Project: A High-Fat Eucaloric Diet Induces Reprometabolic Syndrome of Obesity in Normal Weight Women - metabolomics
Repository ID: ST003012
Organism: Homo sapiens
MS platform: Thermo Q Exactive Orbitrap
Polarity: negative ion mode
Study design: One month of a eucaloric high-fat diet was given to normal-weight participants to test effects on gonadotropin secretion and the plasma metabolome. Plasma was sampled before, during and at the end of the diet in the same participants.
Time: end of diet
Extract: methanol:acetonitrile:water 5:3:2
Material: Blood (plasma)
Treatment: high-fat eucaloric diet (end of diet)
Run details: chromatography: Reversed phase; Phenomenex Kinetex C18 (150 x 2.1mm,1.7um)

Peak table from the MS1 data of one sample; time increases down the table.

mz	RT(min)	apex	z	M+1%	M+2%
445.332	2.73	2.6e5	1	48	-
124.014	2.73	1.2e5	-	-	-
284.127	2.73	9.1e4	-	-	-
387.294	2.73	7.6e4	-	-	-
415.208	2.73	6.9e4	-	-	-
740.522	2.73	6.5e4	-	-	-
135.055	2.73	3.7e5	-	-	-
115.029	2.73	3.6e5	-	-	-
201.078	2.73	3.4e5	-	-	-
174.086	2.73	1.9e5	-	-	-
129.045	2.73	1.7e5	-	-	-
240.089	2.73	1.6e5	-	-	-
147.055	2.73	1.5e5	-	-	-
137.082	2.73	1.5e5	-	-	-
190.109	2.73	1.4e5	-	-	-
267.100	2.73	1.4e5	-	-	-
217.073	2.73	1.4e5	-	-	-
208.062	2.73	1.3e5	-	-	-
205.966	2.73	1.3e5	-	-	-
190.061	2.73	1.3e5	-	-	-
290.116	2.73	1.3e5	-	-	-
244.084	2.73	1.3e5	-	-	-
209.083	2.73	1.2e5	-	-	-
192.088	2.73	1.2e5	-	-	-
296.127	2.73	1.1e5	-	-	-
231.088	2.73	1.0e5	-	-	-
281.127	2.73	9.8e4	-	-	-
154.040	2.73	9.0e4	-	-	-
463.343	2.73	8.7e4	-	-	-
253.096	2.73	8.1e4	-	-	-
598.371	2.75	1.3e5	-	-	-
389.331	2.75	1.3e5	-	-	-
212.057	2.75	9.5e4	-	-	-
671.298	2.75	6.2e4	-	-	-
405.304	2.75	6.1e4	-	-	-
116.923	2.75	1.7e5	-	-	-
213.097	2.75	8.4e4	-	-	-
136.014	2.75	6.5e4	-	-	-
160.934	2.76	1.9e5	-	-	-
144.922	2.76	1.2e5	-	-	-
365.219	2.76	1.1e5	-	-	-
116.034	2.76	9.1e4	-	-	-
256.846	2.76	9.0e4	-	-	-
199.170	2.76	7.4e4	-	-	-
112.998	2.76	7.2e4	-	-	-
465.359	2.76	7.0e4	-	-	-
611.330	2.76	2.4e5	-	-	-
87.839	2.76	1.1e5	-	-	-
836.537	2.76	8.6e4	-	-	-
724.527	2.76	7.9e4	-	-	-
451.292	2.76	6.4e4	-	-	-
669.299	2.76	5.9e4	-	-	-
688.582	2.77	1.7e5	-	-	-
657.335	2.77	1.1e5	-	-	-
511.401	2.77	1.1e5	-	-	-
201.906	2.77	1.0e5	-	-	-
804.575	2.77	9.3e4	-	-	-
113.071	2.77	8.8e4	-	-	-
447.348	2.77	8.5e4	-	-	-
551.363	2.77	8.4e4	-	-	-
87.951	2.77	6.3e4	-	-	-
93.824	2.77	6.1e4	-	-	-
775.547	2.77	5.8e4	-	-	-
793.582	2.78	5.7e4	-	-	-
216.853	2.79	3.4e5	-	-	-
571.513	2.79	1.6e5	-	-	-
309.205	2.79	1.0e5	-	-	-
146.965	2.79	8.5e4	-	-	-
389.289	2.80	1.7e5	-	-	-
184.915	2.80	1.4e5	-	-	-
217.854	2.80	8.4e4	-	-	-
687.579	2.81	2.3e5	-	-	-
220.084	2.81	7.8e4	-	-	-
211.081	2.81	7.2e4	-	-	-
108.032	2.81	6.4e4	-	-	-
205.109	2.81	6.4e4	-	-	-
139.050	2.82	1.9e5	-	-	-
176.065	2.82	7.4e4	-	-	-
109.003	2.82	7.4e4	-	-	-
106.069	2.82	6.9e4	-	-	-
124.058	2.83	1.1e5	-	-	-
143.070	2.83	8.4e4	-	-	-
178.081	2.83	8.1e4	-	-	-
535.404	2.83	7.3e4	-	-	-
415.307	2.84	1.4e5	-	-	-
401.291	2.84	8.6e4	-	-	-
389.343	2.84	6.4e4	-	-	-
161.913	2.84	1.3e5	-	-	-
126.066	2.84	5.9e4	-	-	-
521.391	2.85	1.1e5	-	-	-
206.068	2.85	7.9e4	-	-	-
185.066	2.85	7.5e4	-	-	-
103.039	2.85	6.2e4	-	-	-
87.951	2.86	5.8e4	-	-	-
124.058	2.87	1.1e5	-	-	-
319.143	2.87	1.0e5	-	-	-
148.087	2.87	9.3e4	-	-	-
111.038	2.87	8.0e4	-	-	-
273.111	2.87	7.5e4	-	-	-
447.349	2.88	9.2e4	-	-	-
415.322	2.89	1.2e5	-	-	-
185.070	2.89	7.9e4	-	-	-
280.095	2.89	7.0e4	-	-	-
217.109	2.89	6.6e4	-	-	-
113.071	2.89	8.3e4	-	-	-
141.019	2.90	9.0e4	-	-	-
135.075	2.90	6.9e4	-	-	-
189.041	2.90	6.2e4	-	-	-
178.061	2.90	3.3e5	-	-	-
230.105	2.90	3.0e5	-	-	-
123.066	2.90	2.6e5	-	-	-
180.077	2.90	2.1e5	-	-	-
137.054	2.90	1.3e5	-	-	-
151.070	2.90	1.3e5	-	-	-
213.097	2.90	1.1e5	-	-	-
245.116	2.90	1.0e5	-	-	-
168.077	2.90	1.0e5	-	-	-
232.120	2.90	1.0e5	-	-	-
212.069	2.90	8.8e4	-	-	-
186.086	2.90	8.8e4	-	-	-
209.058	2.90	8.6e4	-	-	-
309.122	2.90	8.3e4	-	-	-
221.104	2.90	8.1e4	-	-	-
149.035	2.90	7.4e4	-	-	-
209.083	2.90	6.8e4	-	-	-
253.104	2.90	6.8e4	-	-	-
285.111	2.90	6.6e4	-	-	-
83.021	2.90	6.5e4	-	-	-
96.044	2.90	6.5e4	-	-	-
378.293	2.91	2.0e5	-	-	-
785.671	2.91	1.1e5	-	-	-
236.094	2.92	1.3e5	-	-	-
162.086	2.92	1.2e5	-	-	-
817.581	2.92	9.9e4	-	-	-
108.046	2.92	9.8e4	-	-	-
169.061	2.92	7.7e4	-	-	-
205.109	2.92	6.4e4	-	-	-
116.923	2.93	3.4e5	-	-	-
341.270	2.93	1.2e5	-	-	-
594.376	2.93	1.0e5	-	-	-
473.385	2.93	2.0e5	-	-	-
779.567	2.93	1.2e5	-	-	-
149.054	2.93	1.2e5	-	-	-
367.358	2.93	1.2e5	-	-	-
535.409	2.93	1.1e5	-	-	-
890.465	2.93	8.4e4	-	-	-
317.127	2.94	1.1e5	-	-	-
136.014	2.94	9.4e4	-	-	-
176.065	2.94	7.5e4	-	-	-
112.039	2.94	7.2e4	-	-	-
392.309	2.94	2.2e5	-	-	-
75.007	2.94	1.1e5	-	-	-
100.003	2.94	1.1e5	-	-	-
109.003	2.94	1.0e5	-	-	-
724.527	2.94	9.8e4	-	-	-
671.298	2.94	8.6e4	-	-	-
125.054	2.95	1.9e5	-	-	-
87.839	2.95	1.5e5	-	-	-
139.061	2.95	9.8e4	-	-	-
126.066	2.95	8.8e4	-	-	-
306.122	2.95	8.2e4	-	-	-
700.529	2.96	3.5e5	-	-	-
776.559	2.96	1.5e5	-	-	-
375.319	2.96	1.2e5	-	-	-
110.023	2.96	8.3e4	-	-	-
132.922	2.96	8.0e4	-	-	-
611.384	2.96	3.0e5	-	-	-
614.359	2.96	3.0e5	-	-	-
329.288	2.96	2.9e5	-	-	-
701.595	2.96	2.9e5	-	-	-
403.325	2.96	1.9e5	-	-	-
536.381	2.96	1.7e5	-	-	-
509.362	2.96	1.7e5	-	-	-
612.331	2.96	1.6e5	-	-	-
551.363	2.96	1.1e5	-	-	-
740.521	2.96	1.1e5	-	-	-
116.893	2.96	1.1e5	-	-	-
613.558	2.96	1.0e5	-	-	-
414.305	2.96	1.0e5	-	-	-
395.151	2.96	1.0e5	-	-	-
97.328	2.96	8.3e4	-	-	-
117.931	2.96	8.3e4	-	-	-
591.463	2.96	8.2e4	-	-	-
185.027	2.96	8.1e4	-	-	-
87.951	2.96	7.7e4	-	-	-
96.008	2.97	3.3e5	-	-	-
716.524	2.97	3.0e5	-	-	-
65.060	2.97	1.5e5	-	-	-
131.009	2.97	1.1e5	-	-	-
194.049	2.97	1.1e5	-	-	-
112.998	2.97	1.1e5	-	-	-
137.939	2.97	8.2e4	-	-	-
411.348	2.97	8.0e4	-	-	-
533.455	2.98	3.1e5	1	38	-
807.604	2.98	1.5e5	-	-	-
294.111	2.98	1.4e5	-	-	-
154.040	2.98	1.3e5	-	-	-
212.077	2.98	1.3e5	-	-	-
284.127	2.98	1.1e5	-	-	-
106.010	2.98	1.1e5	-	-	-
